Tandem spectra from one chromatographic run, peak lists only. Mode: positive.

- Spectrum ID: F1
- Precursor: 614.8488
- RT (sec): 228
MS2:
387.1816, 161; 302.1475, 219; 285.1529, 228; 279.1320, 176; 258.1442, 260; 230.1181, 162; 229.1533, 471; 229.1183, 999
215.1364, 354; 201.1242, 623; 187.1075, 216; 177.0526, 265; 129.1037, 296; 120.0847, 187

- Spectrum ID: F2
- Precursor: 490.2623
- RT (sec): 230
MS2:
264.1407, 103; 263.1382, 999; 243.1312, 199; 229.1559, 289; 228.1354, 110; 217.1328, 115; 215.1358, 146; 200.1383, 166
159.0933, 175; 143.1217, 153; 129.1057, 192; 120.0838, 139; 110.0737, 100; 102.0598, 105

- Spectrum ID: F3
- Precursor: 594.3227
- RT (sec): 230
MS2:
263.1384, 387; 245.1238, 350; 229.1549, 999; 217.1356, 377; 211.1474, 383; 201.1255, 403; 185.1647, 260; 185.0947, 247
173.1286, 240; 169.1327, 413; 159.1148, 234; 143.1205, 253; 120.0836, 451; 86.1010, 246

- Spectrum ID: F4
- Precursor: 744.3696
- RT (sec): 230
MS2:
742.4185, 220; 530.2846, 390; 529.2800, 999; 516.2501, 190; 515.2414, 552; 513.2972, 430; 510.2942, 197; 459.2438, 200
402.1602, 437; 283.1783, 312; 247.1109, 770; 244.1276, 271; 229.1538, 309; 215.1390, 253

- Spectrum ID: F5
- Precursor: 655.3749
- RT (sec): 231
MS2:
584.3372, 206; 513.2968, 171; 472.2637, 162; 471.2555, 999; 385.2406, 172; 325.1856, 315; 260.1603, 362; 229.1534, 199
229.1203, 197; 212.1044, 541; 201.1239, 432; 147.0789, 792; 130.0532, 317; 86.1020, 199

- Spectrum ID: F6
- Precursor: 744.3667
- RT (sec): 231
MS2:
741.3980, 155; 614.3174, 198; 553.3032, 145; 531.2899, 156; 530.2818, 360; 529.2795, 999; 515.2481, 247; 402.1588, 402
283.1770, 200; 247.1100, 661; 229.1564, 212; 215.1415, 149; 201.1227, 214; 187.1461, 256

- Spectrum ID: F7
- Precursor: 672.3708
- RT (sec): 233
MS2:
565.7958, 217; 412.2525, 341; 343.1932, 400; 263.1388, 999; 243.1278, 235; 229.1541, 384; 229.1181, 345; 228.1389, 329
227.1042, 287; 215.1361, 334; 201.1234, 329; 185.1610, 231; 136.0788, 211; 129.1058, 262

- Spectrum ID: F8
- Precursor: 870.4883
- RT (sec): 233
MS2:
870.4883, 142; 586.3257, 203; 585.3214, 999; 567.3167, 100; 557.3264, 100; 487.2511, 141; 486.2530, 476; 469.2416, 102
468.2432, 224; 458.2633, 154; 385.2452, 126; 287.1788, 107; 286.1747, 521; 229.1553, 90

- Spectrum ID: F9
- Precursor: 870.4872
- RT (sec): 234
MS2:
870.4990, 166; 586.3239, 185; 585.3229, 999; 567.3129, 128; 487.2567, 128; 486.2523, 601; 468.2423, 217; 458.2544, 137
385.2445, 190; 286.1757, 500; 263.1378, 95; 229.1562, 93; 211.1411, 85; 183.1473, 84

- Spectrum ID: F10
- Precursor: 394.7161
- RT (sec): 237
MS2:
370.2098, 203; 279.1687, 222; 242.1531, 242; 226.1194, 272; 199.1826, 397; 197.1299, 260; 171.1171, 167; 159.0935, 229
147.1160, 258; 143.1204, 198; 129.1063, 339; 120.0840, 999; 110.0762, 333; 86.1015, 394

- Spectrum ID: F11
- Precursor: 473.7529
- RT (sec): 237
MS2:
303.1526, 333; 302.1491, 837; 263.1359, 567; 245.1858, 260; 229.1184, 999; 228.1337, 275; 213.1598, 242; 211.1460, 253
201.1256, 699; 199.1813, 231; 185.1660, 331; 129.1047, 355; 120.0848, 309; 86.1008, 285

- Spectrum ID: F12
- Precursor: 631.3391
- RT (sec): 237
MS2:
631.3477, 145; 399.2244, 164; 270.1812, 169; 230.1567, 203; 229.1562, 999; 227.1064, 158; 201.1264, 151; 187.1466, 157
171.1144, 205; 157.1347, 197; 129.1033, 203; 120.0848, 253; 110.0777, 160; 86.1020, 248

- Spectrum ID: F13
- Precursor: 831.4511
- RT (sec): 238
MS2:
831.4449, 999; 829.4487, 183; 828.5150, 130; 828.4476, 147; 590.2951, 249; 589.3016, 261; 569.2957, 127; 511.2895, 266
484.2717, 148; 385.2049, 134; 326.2060, 304; 313.1587, 129; 279.1357, 144; 229.1563, 273

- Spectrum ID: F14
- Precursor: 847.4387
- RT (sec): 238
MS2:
847.4490, 372; 807.9972, 258; 728.3651, 264; 615.2968, 373; 482.2574, 193; 387.1842, 287; 359.1909, 230; 357.1761, 216
342.1997, 250; 274.1017, 343; 245.1335, 201; 244.1295, 999; 229.1517, 271; 215.1392, 178

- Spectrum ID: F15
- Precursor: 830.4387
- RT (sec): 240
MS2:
830.4380, 999; 828.4520, 243; 827.4480, 206; 715.3696, 88; 699.3685, 74; 697.3716, 84; 601.2642, 93; 589.3033, 225
511.2838, 77; 473.2308, 152; 327.2093, 79; 326.1997, 77; 263.1388, 88; 204.0867, 100

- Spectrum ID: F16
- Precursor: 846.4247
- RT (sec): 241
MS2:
844.4763, 108; 843.4404, 75; 807.9960, 79; 728.3976, 30; 597.2811, 38; 480.2740, 46; 441.2012, 31; 417.1743, 36
357.2133, 34; 279.1253, 34; 245.1339, 147; 244.1286, 999; 229.1560, 78; 213.1622, 35

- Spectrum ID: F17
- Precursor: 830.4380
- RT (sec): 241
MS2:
830.4415, 999; 828.4664, 279; 827.4683, 476; 827.3543, 142; 600.3173, 136; 589.2995, 257; 481.2841, 140; 474.2210, 143
473.2215, 371; 263.1357, 116; 244.1299, 124; 229.1557, 202; 187.1097, 126; 147.0771, 141

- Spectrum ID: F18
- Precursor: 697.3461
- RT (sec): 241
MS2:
697.3409, 232; 695.3724, 194; 538.2690, 248; 516.2928, 400; 498.2848, 467; 494.2729, 193; 493.2683, 381; 481.2774, 402
480.2819, 999; 462.2673, 350; 229.1549, 288; 211.1474, 181; 185.1669, 183; 159.0956, 246

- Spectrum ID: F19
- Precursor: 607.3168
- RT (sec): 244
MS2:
444.2275, 95; 263.1392, 163; 245.1321, 298; 244.1286, 999; 229.1527, 239; 217.0864, 100; 215.1434, 98; 213.1622, 95
201.1250, 112; 197.1283, 86; 185.1646, 130; 155.0824, 160; 129.1053, 267; 86.1004, 106

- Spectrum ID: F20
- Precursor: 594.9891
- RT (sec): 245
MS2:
594.9918, 182; 560.3204, 110; 390.2124, 261; 350.2185, 220; 240.1346, 99; 238.1347, 123; 237.1342, 999; 223.1571, 110
220.1072, 255; 209.1403, 243; 204.1339, 331; 166.0628, 448; 159.0937, 317; 129.1057, 525

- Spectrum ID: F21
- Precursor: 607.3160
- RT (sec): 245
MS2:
263.1412, 178; 245.1326, 349; 244.1298, 999; 243.1360, 179; 229.1557, 253; 215.1369, 185; 204.1348, 173; 201.1263, 250
199.1822, 147; 197.1287, 133; 185.1637, 383; 155.0830, 128; 129.1052, 270; 120.0839, 192

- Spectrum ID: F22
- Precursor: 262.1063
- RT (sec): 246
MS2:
216.1021, 323; 174.0931, 300; 173.0834, 284; 172.0766, 902; 170.0991, 210; 156.0829, 364; 154.0637, 208; 144.0858, 247
143.0866, 174; 130.0693, 474; 128.0641, 405; 117.0729, 329; 103.0579, 333; 91.0595, 999

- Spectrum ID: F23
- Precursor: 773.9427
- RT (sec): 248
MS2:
518.3008, 26; 517.3003, 54; 516.2979, 206; 499.2910, 53; 498.2857, 193; 482.2778, 85; 481.2793, 277; 480.2759, 999
463.2683, 70; 462.2661, 269; 355.2592, 25; 337.2517, 25; 126.0250, 25

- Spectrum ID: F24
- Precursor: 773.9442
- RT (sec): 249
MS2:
518.2977, 21; 517.3011, 58; 516.2967, 180; 499.2907, 47; 498.2871, 169; 483.2740, 25; 482.2751, 88; 481.2785, 292
480.2749, 999; 463.2673, 56; 462.2661, 212; 355.2605, 25; 337.2513, 23; 126.0255, 22

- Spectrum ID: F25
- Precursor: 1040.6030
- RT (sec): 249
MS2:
1033.6060, 160; 1032.5911, 437; 1031.5925, 618; 539.2833, 73; 538.2773, 122; 533.3211, 136; 518.2983, 62; 517.3022, 192
516.2976, 514; 498.2868, 121; 482.2792, 86; 481.2782, 213; 480.2758, 999; 462.2679, 133

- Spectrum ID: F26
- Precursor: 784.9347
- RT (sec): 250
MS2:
539.2851, 98; 538.2805, 298; 533.3238, 48; 518.2949, 30; 517.3014, 69; 516.2982, 253; 499.2888, 82; 498.2855, 174
482.2751, 105; 481.2777, 312; 480.2765, 999; 463.2706, 67; 462.2656, 202; 337.2481, 33

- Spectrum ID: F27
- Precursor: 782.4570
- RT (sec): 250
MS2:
539.2822, 81; 538.2776, 222; 533.3188, 48; 518.2988, 28; 517.3010, 90; 516.3011, 236; 499.2870, 43; 498.2900, 169
482.2753, 69; 481.2814, 264; 480.2750, 999; 463.2721, 55; 462.2657, 157; 355.2609, 32

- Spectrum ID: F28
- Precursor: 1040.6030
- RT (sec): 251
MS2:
1034.5807, 82; 1033.5879, 250; 1032.5950, 505; 1031.5887, 725; 538.2793, 225; 533.3232, 164; 517.2996, 159; 516.2970, 507
499.2857, 80; 498.2845, 261; 482.2720, 102; 481.2804, 341; 480.2741, 999; 462.2701, 119

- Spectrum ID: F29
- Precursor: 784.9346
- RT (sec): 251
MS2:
540.2787, 39; 539.2857, 90; 538.2789, 302; 533.3281, 63; 517.3002, 57; 516.2994, 180; 499.2845, 92; 498.2882, 243
483.2820, 33; 482.2806, 94; 481.2804, 227; 480.2774, 999; 463.2674, 60; 462.2651, 120

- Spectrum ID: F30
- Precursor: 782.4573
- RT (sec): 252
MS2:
539.2839, 57; 538.2795, 218; 534.3295, 35; 533.3259, 92; 517.3002, 54; 516.2963, 211; 499.2855, 66; 498.2861, 292
482.2772, 84; 481.2809, 279; 480.2760, 999; 463.2715, 37; 462.2624, 196; 126.0246, 46

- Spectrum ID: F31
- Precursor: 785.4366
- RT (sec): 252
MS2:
539.2829, 88; 538.2779, 344; 533.3229, 67; 517.2980, 65; 516.3005, 183; 500.2933, 36; 499.2910, 89; 498.2874, 334
482.2763, 101; 481.2788, 379; 480.2767, 999; 464.2641, 31; 463.2664, 47; 462.2639, 221

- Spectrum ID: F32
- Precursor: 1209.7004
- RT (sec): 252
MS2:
1054.5758, 80; 1053.5455, 91; 1034.5967, 197; 1033.5880, 298; 1032.5923, 427; 1031.5913, 999; 517.2990, 119; 516.2960, 188
514.2711, 72; 499.2885, 118; 498.2774, 163; 481.2824, 175; 480.2776, 417; 462.2688, 69

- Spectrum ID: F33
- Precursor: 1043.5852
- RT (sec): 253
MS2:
1034.5970, 130; 1033.5995, 227; 1032.5970, 472; 1031.5956, 780; 538.2839, 182; 533.3267, 127; 517.3044, 116; 516.2963, 393
514.2853, 109; 499.2925, 82; 498.2867, 285; 481.2782, 314; 480.2776, 999; 462.2674, 96

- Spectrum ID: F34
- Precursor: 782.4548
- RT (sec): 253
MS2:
539.2830, 58; 538.2776, 221; 534.3263, 53; 533.3259, 102; 517.2994, 87; 516.2954, 246; 514.2778, 71; 499.2887, 88
498.2863, 374; 482.2757, 94; 481.2788, 281; 480.2772, 999; 463.2740, 34; 462.2688, 190

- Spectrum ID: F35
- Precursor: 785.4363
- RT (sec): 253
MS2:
539.2825, 80; 538.2789, 250; 536.2645, 43; 533.3179, 93; 517.3009, 93; 516.2956, 198; 500.2874, 43; 499.2878, 101
498.2863, 308; 482.2737, 118; 481.2779, 311; 480.2748, 999; 463.2707, 49; 462.2670, 204

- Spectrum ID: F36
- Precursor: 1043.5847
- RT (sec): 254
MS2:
1034.6040, 147; 1033.5918, 329; 1032.5978, 690; 1031.5885, 999; 539.2797, 124; 538.2831, 342; 533.3240, 154; 517.3049, 188
516.2996, 429; 514.2798, 150; 498.2859, 321; 482.2760, 149; 481.2779, 369; 480.2748, 992

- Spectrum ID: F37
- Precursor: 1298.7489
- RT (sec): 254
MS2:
1054.5813, 132; 1053.5779, 93; 1034.6012, 100; 1033.5935, 228; 1032.6027, 620; 1031.5864, 999; 1030.5844, 63; 1029.5648, 110
517.3046, 68; 516.3008, 177; 514.2639, 72; 498.2762, 63; 481.2797, 91; 480.2746, 262

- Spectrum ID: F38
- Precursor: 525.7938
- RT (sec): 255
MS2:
502.2567, 289; 498.2913, 215; 482.2697, 169; 481.2804, 292; 480.2749, 999; 463.2650, 286; 462.2644, 459; 355.2598, 352
338.2538, 190; 337.2520, 517; 205.1158, 211; 185.1305, 218; 148.0085, 262; 126.0228, 772

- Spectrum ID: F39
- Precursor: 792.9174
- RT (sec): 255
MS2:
539.2800, 83; 538.2852, 331; 517.3068, 86; 516.2947, 87; 514.2810, 96; 499.2888, 77; 498.2840, 332; 482.3068, 117
482.2742, 117; 481.2754, 220; 480.2755, 999; 463.2730, 95; 462.2644, 119; 355.2573, 84

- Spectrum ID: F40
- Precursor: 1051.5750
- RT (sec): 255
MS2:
1032.5973, 293; 1031.5969, 464; 539.2802, 130; 538.2809, 364; 536.2642, 153; 533.3215, 163; 517.2994, 91; 516.2999, 246
514.2805, 125; 500.2901, 127; 498.2850, 218; 481.2819, 196; 480.2762, 999; 462.2612, 100

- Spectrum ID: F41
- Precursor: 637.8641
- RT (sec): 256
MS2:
480.2820, 113; 425.3115, 182; 413.2308, 327; 327.2487, 85; 326.2450, 436; 314.1696, 941; 296.1615, 258; 286.1739, 98
263.1343, 111; 229.1537, 384; 227.1733, 999; 213.1615, 109; 199.1821, 663; 199.1443, 102

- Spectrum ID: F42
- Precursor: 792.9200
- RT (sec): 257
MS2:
539.2794, 57; 538.2819, 308; 516.2928, 115; 514.2824, 103; 499.2943, 56; 498.2850, 189; 496.2780, 125; 482.2777, 203
481.2787, 202; 480.2774, 999; 462.2650, 248; 337.2560, 57; 229.1553, 64; 126.0231, 62

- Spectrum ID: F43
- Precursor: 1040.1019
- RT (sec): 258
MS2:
1033.5991, 279; 1032.5940, 498; 1031.5903, 996; 1030.5759, 133; 1029.5643, 153; 538.2725, 201; 517.2982, 140; 516.2971, 423
514.2815, 313; 499.2855, 144; 498.2845, 244; 496.2743, 130; 481.2757, 308; 480.2751, 999

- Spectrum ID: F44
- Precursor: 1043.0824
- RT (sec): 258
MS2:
1033.5878, 256; 1032.5945, 591; 1031.5859, 908; 1030.5780, 167; 1029.5669, 219; 538.2813, 285; 531.3123, 231; 517.3035, 258
516.2972, 539; 514.2819, 404; 498.2891, 374; 496.2704, 241; 481.2798, 379; 480.2746, 999

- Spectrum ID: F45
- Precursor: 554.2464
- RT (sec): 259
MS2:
554.2416, 999; 552.2316, 159; 537.2412, 167; 536.2338, 314; 534.2250, 108; 462.2681, 112; 261.0716, 89; 229.1555, 149
222.1218, 84; 199.1781, 234; 169.1339, 92; 126.0223, 83; 120.0853, 130; 86.1004, 172

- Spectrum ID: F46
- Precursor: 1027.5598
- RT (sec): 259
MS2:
516.2943, 93; 515.2849, 69; 514.2821, 260; 499.2876, 41; 498.2857, 255; 497.2757, 110; 496.2715, 468; 481.2785, 169
480.2751, 999; 479.2594, 32; 478.2593, 112; 463.2665, 38; 462.2654, 231; 126.0247, 29

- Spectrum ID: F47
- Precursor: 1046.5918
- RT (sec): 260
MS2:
1033.5975, 209; 1032.5891, 427; 1031.5931, 759; 1029.5780, 218; 538.2789, 416; 533.3183, 272; 532.3005, 188; 531.3075, 296
516.2991, 418; 514.2822, 389; 498.2882, 266; 496.2662, 419; 481.2769, 255; 480.2807, 999

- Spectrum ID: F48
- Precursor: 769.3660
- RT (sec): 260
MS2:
498.2846, 187; 497.2734, 120; 496.2684, 504; 481.2818, 147; 480.2742, 999; 478.2593, 265; 463.2764, 118; 462.2634, 548
460.2514, 155; 355.2641, 171; 338.2507, 92; 337.2505, 272; 335.2365, 189; 126.0246, 366

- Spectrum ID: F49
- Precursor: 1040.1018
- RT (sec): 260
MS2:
1033.5916, 289; 1032.5956, 521; 1031.5886, 999; 1030.5823, 243; 1029.5775, 381; 538.2810, 316; 516.2950, 335; 514.2770, 486
498.2789, 257; 496.2713, 511; 482.2721, 241; 481.2790, 313; 480.2755, 982; 462.2643, 229

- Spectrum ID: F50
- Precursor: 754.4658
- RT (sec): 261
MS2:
480.2774, 120; 462.2636, 141; 416.2193, 193; 415.2165, 999; 337.2643, 100; 284.1220, 170; 263.1029, 129; 262.1176, 117
229.1532, 102; 227.1729, 164; 212.1523, 102; 173.1292, 107; 159.1148, 113; 155.0808, 174

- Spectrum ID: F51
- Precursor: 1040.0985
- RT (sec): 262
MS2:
1032.6044, 418; 1031.5889, 521; 1029.5634, 323; 538.2822, 289; 536.2626, 257; 533.3235, 328; 531.3029, 353; 516.2988, 435
514.2770, 476; 498.2835, 260; 496.2724, 999; 481.2796, 459; 480.2740, 805; 462.2624, 328

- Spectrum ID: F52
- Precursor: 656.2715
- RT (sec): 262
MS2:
554.1989, 263; 553.2160, 136; 300.1465, 147; 263.1384, 923; 240.1303, 157; 229.1559, 122; 227.1765, 124; 199.1821, 118
173.1256, 123; 159.0952, 140; 143.1157, 158; 136.0782, 999; 130.0668, 118; 120.0835, 147

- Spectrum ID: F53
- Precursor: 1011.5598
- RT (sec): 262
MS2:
538.2762, 58; 516.2907, 65; 514.2753, 52; 499.2849, 107; 498.2893, 274; 497.2687, 376; 496.2724, 999; 481.2776, 98
480.2738, 559; 478.2626, 148; 464.2868, 47; 463.2653, 47; 462.2650, 185; 460.2469, 45

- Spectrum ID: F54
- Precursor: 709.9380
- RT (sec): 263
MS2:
562.2994, 203; 546.8486, 136; 540.2532, 445; 539.2474, 597; 415.2287, 138; 327.1980, 387; 299.2043, 213; 295.1298, 133
277.1237, 133; 245.1302, 221; 244.1685, 446; 217.1308, 317; 214.1198, 999; 213.1633, 131

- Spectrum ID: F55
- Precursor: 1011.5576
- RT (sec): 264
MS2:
1011.5502, 27; 516.3040, 27; 499.3022, 35; 498.2799, 147; 497.2752, 321; 496.2718, 999; 481.2756, 80; 480.2750, 352
479.2612, 49; 478.2595, 153; 463.2719, 48; 462.2629, 143; 460.2510, 32; 126.0213, 44

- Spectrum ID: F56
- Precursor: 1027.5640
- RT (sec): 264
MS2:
1012.5681, 95; 1011.5612, 142; 1009.5513, 31; 516.2960, 165; 515.2891, 83; 514.2820, 351; 499.2867, 59; 498.2828, 257
497.2756, 310; 496.2698, 999; 481.2780, 105; 480.2756, 486; 478.2568, 73; 462.2689, 82

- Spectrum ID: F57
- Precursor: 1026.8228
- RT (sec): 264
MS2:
1013.5654, 46; 1012.5739, 64; 1011.5674, 201; 1010.5477, 48; 516.2967, 163; 515.2801, 58; 514.2823, 257; 498.2834, 179
497.2721, 235; 496.2701, 999; 481.2761, 46; 480.2733, 352; 478.2672, 53; 462.2690, 63

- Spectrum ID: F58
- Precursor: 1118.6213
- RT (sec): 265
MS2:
1118.6261, 616; 793.3899, 38; 695.3237, 72; 694.3188, 195; 589.3727, 52; 588.3726, 164; 533.2645, 69; 532.2545, 305
531.2558, 999; 497.2766, 42; 496.2702, 137; 480.2762, 43; 425.3120, 52; 385.1842, 48

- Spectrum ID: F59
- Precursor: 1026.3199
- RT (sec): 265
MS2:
1012.5646, 80; 1011.5640, 131; 1009.5433, 45; 992.5433, 27; 991.5386, 44; 516.3012, 76; 515.2802, 30; 514.2800, 142
498.2858, 117; 497.2740, 205; 496.2719, 999; 481.2780, 49; 480.2738, 253; 478.2626, 67

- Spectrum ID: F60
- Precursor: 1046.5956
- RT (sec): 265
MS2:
1011.5677, 44; 538.2746, 95; 536.2650, 103; 518.2552, 149; 516.2974, 87; 514.2836, 80; 498.2781, 185; 497.2731, 270
496.2714, 999; 481.2773, 105; 480.2787, 267; 478.2581, 115; 462.2626, 57; 126.0252, 44

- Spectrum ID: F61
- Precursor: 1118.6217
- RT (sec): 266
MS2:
1118.6218, 489; 972.5448, 47; 695.3288, 71; 694.3159, 148; 588.3787, 75; 560.3826, 59; 538.2831, 38; 533.2526, 38
532.2576, 300; 531.2534, 999; 497.2737, 58; 496.2760, 88; 480.2852, 40; 326.2420, 39

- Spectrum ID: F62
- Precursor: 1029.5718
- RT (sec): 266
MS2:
516.2969, 154; 515.2891, 47; 514.2822, 115; 499.2953, 68; 498.2842, 342; 497.2756, 281; 496.2709, 999; 481.2815, 152
480.2767, 670; 478.2622, 157; 464.2819, 64; 463.2682, 48; 462.2665, 274; 460.2510, 52

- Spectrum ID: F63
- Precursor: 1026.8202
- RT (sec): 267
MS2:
1012.5710, 105; 1011.5669, 228; 517.3101, 72; 516.3000, 303; 514.2824, 194; 499.2881, 93; 498.2852, 389; 497.2726, 363
496.2708, 999; 481.2802, 128; 480.2744, 409; 478.2617, 112; 464.2781, 76; 462.2634, 118

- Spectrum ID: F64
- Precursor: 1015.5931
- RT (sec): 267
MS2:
516.2974, 277; 514.2832, 87; 499.2882, 168; 498.2847, 523; 497.2708, 115; 496.2697, 378; 482.2857, 141; 481.2786, 276
480.2764, 999; 478.2599, 156; 465.2802, 217; 464.2798, 589; 463.2690, 296; 462.2661, 867

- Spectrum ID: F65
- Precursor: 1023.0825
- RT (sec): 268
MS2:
1017.5997, 170; 1016.5984, 160; 1015.6050, 541; 518.3024, 161; 517.3022, 360; 516.2967, 999; 500.2904, 211; 499.2891, 478
498.2885, 875; 496.2686, 401; 482.2849, 167; 480.2766, 659; 464.2833, 204; 462.2658, 471

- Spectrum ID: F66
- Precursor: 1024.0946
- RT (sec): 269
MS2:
1017.5916, 106; 1016.6024, 177; 1015.6058, 322; 518.2955, 133; 517.2968, 388; 516.2974, 999; 514.2814, 121; 499.2878, 252
498.2859, 762; 496.2741, 164; 481.2827, 154; 480.2763, 580; 463.2708, 108; 462.2659, 330

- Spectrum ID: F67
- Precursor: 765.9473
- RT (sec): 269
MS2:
517.3117, 65; 516.2986, 325; 514.2811, 55; 500.2865, 63; 499.2885, 165; 498.2861, 652; 482.2812, 109; 481.2841, 207
480.2751, 642; 478.2636, 78; 464.2781, 281; 463.2700, 309; 462.2647, 999; 337.2538, 106

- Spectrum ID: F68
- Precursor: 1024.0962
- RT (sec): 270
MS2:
1017.5941, 139; 1016.5947, 217; 1015.5939, 426; 518.2989, 94; 517.3004, 395; 516.2966, 999; 514.2879, 89; 500.2932, 85
499.2930, 283; 498.2861, 797; 481.2791, 127; 480.2747, 393; 463.2688, 75; 462.2634, 271

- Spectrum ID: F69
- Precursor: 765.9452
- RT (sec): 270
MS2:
518.2986, 63; 517.2993, 127; 516.2971, 348; 500.2907, 82; 499.2910, 200; 498.2848, 687; 482.2896, 88; 481.2804, 196
480.2761, 644; 465.2813, 52; 464.2733, 207; 463.2684, 407; 462.2643, 999; 337.2506, 181

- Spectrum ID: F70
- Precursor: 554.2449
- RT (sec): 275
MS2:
554.2434, 999; 538.2551, 42; 537.2620, 40; 536.2405, 100; 520.2689, 46; 519.2178, 42; 518.2155, 45; 502.2502, 48
462.2595, 64; 343.1550, 61; 321.1257, 42; 300.1208, 39; 255.1580, 38; 131.0874, 40

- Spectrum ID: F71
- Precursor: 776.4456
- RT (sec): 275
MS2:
518.2962, 34; 517.3015, 107; 516.2969, 295; 500.2891, 53; 499.2904, 192; 498.2866, 590; 482.2794, 56; 481.2782, 205
480.2757, 622; 464.2670, 97; 463.2690, 299; 462.2651, 999; 338.2534, 26; 337.2519, 108

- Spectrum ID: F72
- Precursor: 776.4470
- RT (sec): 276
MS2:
518.3013, 31; 517.3008, 99; 516.2968, 307; 500.2863, 60; 499.2896, 178; 498.2859, 589; 482.2780, 55; 481.2801, 181
480.2761, 647; 464.2680, 81; 463.2680, 313; 462.2653, 999; 337.2513, 93

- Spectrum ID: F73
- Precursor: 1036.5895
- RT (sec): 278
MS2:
1033.5970, 195; 1032.5952, 233; 1031.5936, 172; 517.3005, 317; 516.2968, 479; 500.2882, 297; 499.2898, 564; 498.2862, 850
482.2775, 244; 481.2785, 536; 480.2758, 867; 464.2664, 231; 463.2683, 612; 462.2653, 999

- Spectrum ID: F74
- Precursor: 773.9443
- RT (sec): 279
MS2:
518.2997, 33; 517.3014, 121; 516.2966, 402; 501.2885, 22; 500.2882, 53; 499.2894, 224; 498.2862, 791; 482.2770, 73
481.2787, 205; 480.2762, 762; 464.2686, 83; 463.2689, 314; 462.2650, 999; 337.2512, 97

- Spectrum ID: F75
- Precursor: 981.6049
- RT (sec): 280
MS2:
714.3617, 56; 517.3010, 84; 516.2971, 217; 500.2809, 74; 499.2828, 163; 498.2857, 474; 481.2888, 373; 480.2778, 613
465.2729, 58; 464.2801, 143; 463.2676, 177; 462.2663, 999; 430.2981, 50; 337.2550, 151

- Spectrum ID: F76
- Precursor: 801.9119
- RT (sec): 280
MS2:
538.2774, 183; 533.3331, 165; 518.2960, 136; 517.2965, 165; 516.2963, 494; 499.2922, 251; 498.2851, 925; 481.2703, 213
480.2775, 751; 464.2665, 227; 463.2686, 456; 462.2620, 999; 355.2633, 125; 337.2493, 159

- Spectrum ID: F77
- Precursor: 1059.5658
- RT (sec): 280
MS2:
1053.6014, 275; 1033.5945, 272; 1032.6160, 454; 1031.5995, 577; 538.2811, 244; 534.3250, 320; 533.3216, 542; 517.3004, 511
516.2974, 999; 499.2846, 187; 498.2889, 799; 481.2744, 243; 480.2789, 518; 462.2652, 415

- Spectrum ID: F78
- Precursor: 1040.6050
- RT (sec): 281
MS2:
1034.6130, 76; 1033.5919, 298; 1032.5905, 446; 1031.5947, 999; 539.2835, 86; 538.2806, 164; 533.3234, 340; 518.3073, 77
517.3064, 183; 516.2961, 559; 499.2903, 137; 498.2859, 300; 480.2778, 157; 462.2617, 141

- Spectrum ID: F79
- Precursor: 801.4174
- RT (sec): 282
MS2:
539.2731, 59; 538.2838, 253; 533.3290, 203; 519.2116, 62; 517.2994, 189; 516.2993, 573; 499.2876, 185; 498.2843, 505
481.2745, 177; 480.2751, 673; 464.2863, 147; 463.2710, 259; 462.2656, 999; 338.2542, 60

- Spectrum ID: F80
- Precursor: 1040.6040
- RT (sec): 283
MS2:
1034.5955, 142; 1033.5907, 354; 1032.5992, 739; 1031.5870, 999; 538.2795, 289; 534.3212, 104; 533.3245, 444; 518.2956, 116
517.3003, 246; 516.2957, 761; 499.2850, 132; 498.2862, 434; 480.2751, 261; 462.2638, 311

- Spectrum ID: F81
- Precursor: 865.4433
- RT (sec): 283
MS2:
553.2991, 326; 536.2816, 152; 535.2886, 999; 508.2969, 129; 463.2737, 149; 462.2615, 527; 454.2266, 461; 437.2114, 183
436.2221, 655; 412.2227, 144; 298.1750, 158; 280.1652, 202; 256.1316, 232; 181.0977, 276

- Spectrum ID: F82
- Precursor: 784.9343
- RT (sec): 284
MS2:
539.2852, 224; 538.2792, 999; 520.2708, 93; 517.3099, 94; 516.2997, 296; 499.2903, 212; 498.2864, 564; 482.2666, 89
481.2812, 133; 480.2775, 339; 464.2711, 117; 463.2660, 134; 462.2666, 736; 337.2542, 115

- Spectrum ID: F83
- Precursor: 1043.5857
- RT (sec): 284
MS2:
1034.5900, 121; 1033.5841, 251; 1032.5955, 544; 1031.5869, 999; 539.2849, 168; 538.2805, 180; 533.3223, 708; 517.3014, 245
516.2982, 815; 499.2893, 150; 498.2835, 463; 481.2844, 115; 480.2751, 288; 462.2678, 462

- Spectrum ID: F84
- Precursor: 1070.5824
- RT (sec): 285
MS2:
1054.5579, 181; 1053.5645, 298; 1052.5430, 170; 1033.5060, 129; 539.2829, 267; 538.2804, 999; 533.3206, 139; 517.3054, 142
516.2938, 358; 499.2906, 181; 498.2877, 566; 480.2763, 521; 463.2693, 183; 462.2701, 348

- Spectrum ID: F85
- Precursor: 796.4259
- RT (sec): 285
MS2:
539.2818, 278; 538.2782, 618; 533.3226, 120; 520.2681, 123; 517.2982, 208; 516.2905, 517; 499.2875, 103; 498.2923, 451
481.2776, 205; 480.2745, 559; 464.2773, 164; 463.2709, 244; 462.2664, 999; 337.2552, 167

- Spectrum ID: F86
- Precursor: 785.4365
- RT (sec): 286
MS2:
539.2811, 440; 538.2810, 999; 533.3221, 108; 520.2692, 103; 517.3004, 125; 516.2915, 305; 500.2913, 107; 499.2823, 144
498.2894, 631; 481.2818, 166; 480.2792, 676; 463.2682, 215; 462.2663, 921; 337.2525, 226

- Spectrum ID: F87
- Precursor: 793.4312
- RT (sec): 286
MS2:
540.2702, 102; 539.2814, 280; 538.2800, 999; 533.3066, 177; 517.2889, 123; 516.2961, 428; 502.2642, 110; 500.2886, 115
499.2891, 230; 498.2847, 578; 480.2731, 596; 464.2808, 117; 463.2669, 133; 462.2668, 898

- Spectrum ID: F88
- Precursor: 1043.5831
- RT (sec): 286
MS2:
1033.5792, 206; 1032.5942, 618; 1031.5909, 999; 538.2798, 235; 534.3238, 96; 533.3222, 526; 517.2999, 251; 516.2964, 794
499.2900, 166; 498.2862, 432; 481.2789, 108; 480.2732, 270; 463.2642, 121; 462.2651, 327

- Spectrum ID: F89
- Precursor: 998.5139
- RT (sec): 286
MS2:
538.2725, 38; 517.2924, 53; 516.2985, 221; 500.2838, 44; 499.2914, 118; 498.2862, 514; 482.2784, 100; 481.2789, 235
480.2767, 850; 465.2894, 51; 464.2679, 140; 463.2675, 308; 462.2662, 999; 337.2527, 109

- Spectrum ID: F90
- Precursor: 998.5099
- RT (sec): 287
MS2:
538.2735, 31; 517.2952, 51; 516.2996, 198; 500.2864, 46; 499.2914, 94; 498.2889, 396; 496.2772, 24; 482.2773, 70
481.2792, 201; 480.2767, 587; 464.2657, 104; 463.2671, 231; 462.2647, 999; 337.2512, 135

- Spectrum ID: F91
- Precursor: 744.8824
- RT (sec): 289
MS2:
489.2524, 84; 488.2605, 359; 480.2822, 65; 462.2622, 139; 391.1992, 66; 337.2567, 134; 328.1855, 76; 260.1615, 339
215.1394, 111; 213.1567, 96; 201.1239, 79; 147.0774, 999; 130.0533, 126; 116.0743, 71

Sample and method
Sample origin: Mus musculus
Instrument: maXis 4G
Preparation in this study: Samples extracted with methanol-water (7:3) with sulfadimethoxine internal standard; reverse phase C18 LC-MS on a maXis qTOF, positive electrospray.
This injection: material: duodenum; extract: methanol-water (7:3); treatment: taurocholic acid gavage
Dataset: Bile acids gavage experiment
Tags: bile acids, mice
